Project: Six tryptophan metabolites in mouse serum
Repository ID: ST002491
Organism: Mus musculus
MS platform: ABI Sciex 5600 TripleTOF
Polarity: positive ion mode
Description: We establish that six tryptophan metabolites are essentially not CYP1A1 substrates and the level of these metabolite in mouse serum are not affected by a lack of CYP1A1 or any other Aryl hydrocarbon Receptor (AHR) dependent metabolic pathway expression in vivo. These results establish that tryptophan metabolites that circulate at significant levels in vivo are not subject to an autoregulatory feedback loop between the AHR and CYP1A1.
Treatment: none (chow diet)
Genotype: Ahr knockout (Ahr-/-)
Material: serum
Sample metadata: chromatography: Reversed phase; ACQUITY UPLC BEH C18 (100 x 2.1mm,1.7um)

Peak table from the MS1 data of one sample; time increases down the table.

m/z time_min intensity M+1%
436.3405 3.20 1.0e2 -
178.1228 3.20 5.5e1 -
184.0962 3.24 3.4e2 -
275.1629 3.24 1.2e2 -
114.0900 3.28 1.4e2 -
115.9634 3.28 1.2e2 -
159.1146 3.28 7.1e1 -
279.1343 3.33 1.2e3 -
185.0807 3.33 7.5e2 -
173.0807 3.33 4.6e2 -
245.0084 3.33 1.8e2 -
371.1018 3.33 1.4e2 -
142.9605 3.33 8.7e1 -
332.9617 3.33 6.4e1 -
99.9683 3.33 6.0e1 -
85.0272 3.33 4.9e1 -
255.0585 3.37 1.6e2 -
186.9584 3.37 1.5e2 -
81.9365 3.37 6.8e1 -
154.9672 3.37 6.1e1 -
253.1788 3.37 6.0e1 -
341.0947 3.41 1.2e2 -
234.9473 3.46 2.3e2 -
193.9206 3.46 2.2e2 -
232.9073 3.46 9.4e1 -
182.9614 3.46 9.3e1 -
171.9893 3.46 6.8e1 -
139.0744 3.50 2.1e2 -
177.9474 3.50 2.0e2 -
392.2873 3.50 1.6e2 -
56.0114 3.50 1.6e2 -
306.8523 3.50 1.2e2 -
202.9514 3.50 1.1e2 -
136.9213 3.50 8.2e1 -
84.9590 3.50 7.0e1 -
127.0391 3.50 6.6e1 -
56.1545 3.50 6.5e1 -
161.9688 3.50 6.3e1 -
132.1008 3.50 5.7e1 -
243.0833 3.54 3.0e2 -
